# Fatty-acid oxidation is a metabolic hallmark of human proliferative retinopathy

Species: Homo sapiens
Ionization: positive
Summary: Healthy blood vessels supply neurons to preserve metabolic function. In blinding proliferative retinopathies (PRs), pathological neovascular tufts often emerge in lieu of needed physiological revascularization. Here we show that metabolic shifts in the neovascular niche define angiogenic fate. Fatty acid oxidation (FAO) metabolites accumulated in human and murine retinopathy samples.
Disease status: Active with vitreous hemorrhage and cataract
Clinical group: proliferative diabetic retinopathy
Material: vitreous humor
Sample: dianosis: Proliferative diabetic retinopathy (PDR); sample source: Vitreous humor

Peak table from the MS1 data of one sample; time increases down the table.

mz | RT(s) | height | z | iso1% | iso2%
217.107 | 664 | 6.9e5 | - | - | -
182.985 | 665 | 8.7e5 | - | - | -
114.066 | 665 | 2.4e5 | - | - | -
125.986 | 667 | 1.5e6 | - | - | -
144.982 | 667 | 8.2e5 | - | - | -
166.086 | 667 | 1.6e5 | - | - | -
217.107 | 671 | 7.2e5 | - | - | -
125.986 | 674 | 1.5e6 | - | - | -
195.102 | 676 | 1.5e5 | - | - | -
125.986 | 677 | 1.5e6 | - | - | -
149.023 | 678 | 7.3e5 | - | - | -
114.091 | 678 | 8.1e5 | - | - | -
129.102 | 678 | 3.2e5 | 1 | 6 | -
190.163 | 683 | 8.6e5 | 1 | 6 | -
130.086 | 684 | 3.5e5 | 1 | 6 | -
214.084 | 684 | 1.2e5 | - | - | -
125.986 | 684 | 1.5e6 | - | - | -
209.129 | 685 | 1.4e5 | - | - | -
166.086 | 690 | 1.2e5 | - | - | -
125.986 | 693 | 1.4e6 | - | - | -
166.086 | 694 | 1.3e5 | - | - | -
217.107 | 694 | 7.6e5 | - | - | -
214.084 | 694 | 1.2e5 | - | - | -
166.086 | 698 | 1.1e5 | - | - | -
217.107 | 698 | 6.8e5 | - | - | -
179.128 | 701 | 5.6e5 | 2 | 18 | -
357.250 | 701 | 2.5e5 | - | - | -
84.960 | 703 | 3.8e5 | - | - | -
217.107 | 704 | 8.0e5 | - | - | -
217.107 | 705 | 6.8e5 | - | - | -
184.073 | 709 | 1.3e5 | - | - | -
84.960 | 710 | 3.9e5 | - | - | -
214.084 | 713 | 1.3e5 | - | - | -
217.107 | 714 | 7.7e5 | - | - | -
214.085 | 714 | 1.1e5 | - | - | -
125.986 | 721 | 1.4e6 | - | - | -
217.107 | 723 | 7.3e5 | - | - | -
141.000 | 725 | 1.1e6 | - | - | -
182.985 | 727 | 1.1e6 | - | - | -
217.107 | 727 | 6.9e5 | - | - | -
125.986 | 728 | 1.3e6 | - | - | -
84.960 | 728 | 3.6e5 | - | - | -
125.986 | 731 | 1.3e6 | - | - | -
118.065 | 733 | 7.0e5 | - | - | -
163.133 | 733 | 5.2e5 | - | - | -
173.081 | 734 | 1.1e5 | - | - | -
214.095 | 735 | 1.3e5 | - | - | -
125.986 | 735 | 1.3e6 | - | - | -
217.107 | 741 | 7.6e5 | - | - | -
141.959 | 742 | 1.2e6 | - | - | -
84.960 | 742 | 3.9e5 | - | - | -
214.084 | 742 | 1.2e5 | - | - | -
144.982 | 743 | 7.3e5 | - | - | -
141.000 | 744 | 1.1e6 | - | - | -
217.107 | 745 | 7.7e5 | - | - | -
125.986 | 747 | 1.3e6 | - | - | -
141.959 | 748 | 1.2e6 | - | - | -
141.000 | 748 | 1.0e6 | - | - | -
149.023 | 753 | 7.3e5 | - | - | -
141.000 | 753 | 1.1e6 | - | - | -
217.107 | 753 | 7.5e5 | - | - | -
214.094 | 754 | 1.3e5 | - | - | -
214.084 | 754 | 1.2e5 | - | - | -
125.986 | 755 | 1.3e6 | - | - | -
217.107 | 757 | 7.0e5 | - | - | -
84.960 | 758 | 3.9e5 | - | - | -
141.959 | 758 | 1.3e6 | - | - | -
125.986 | 759 | 1.3e6 | - | - | -
125.986 | 762 | 1.2e6 | - | - | -
141.959 | 764 | 1.3e6 | - | - | -
217.107 | 766 | 7.5e5 | - | - | -
214.084 | 766 | 1.5e5 | - | - | -
141.000 | 767 | 1.1e6 | - | - | -
216.085 | 767 | 8.4e5 | - | - | -
125.986 | 768 | 1.3e6 | - | - | -
118.065 | 768 | 7.3e5 | - | - | -
214.084 | 771 | 1.3e5 | - | - | -
125.986 | 775 | 1.3e6 | - | - | -
141.000 | 777 | 1.2e6 | - | - | -
216.085 | 777 | 8.6e5 | - | - | -
217.107 | 777 | 8.1e5 | - | - | -
118.065 | 779 | 7.0e5 | - | - | -
217.107 | 784 | 6.8e5 | - | - | -
141.959 | 784 | 1.5e6 | - | - | -
84.960 | 784 | 3.5e5 | - | - | -
214.084 | 784 | 1.2e5 | - | - | -
141.000 | 787 | 1.1e6 | - | - | -
217.107 | 787 | 7.4e5 | - | - | -
144.982 | 788 | 7.2e5 | - | - | -
182.985 | 788 | 1.5e6 | - | - | -
125.986 | 788 | 1.2e6 | - | - | -
141.000 | 790 | 1.1e6 | - | - | -
84.960 | 791 | 3.4e5 | - | - | -
214.084 | 792 | 1.6e5 | - | - | -
141.959 | 794 | 1.6e6 | - | - | -
216.085 | 794 | 8.5e5 | - | - | -
217.107 | 794 | 7.9e5 | - | - | -
84.960 | 794 | 3.4e5 | - | - | -
125.986 | 795 | 1.2e6 | - | - | -
141.000 | 796 | 1.1e6 | - | - | -
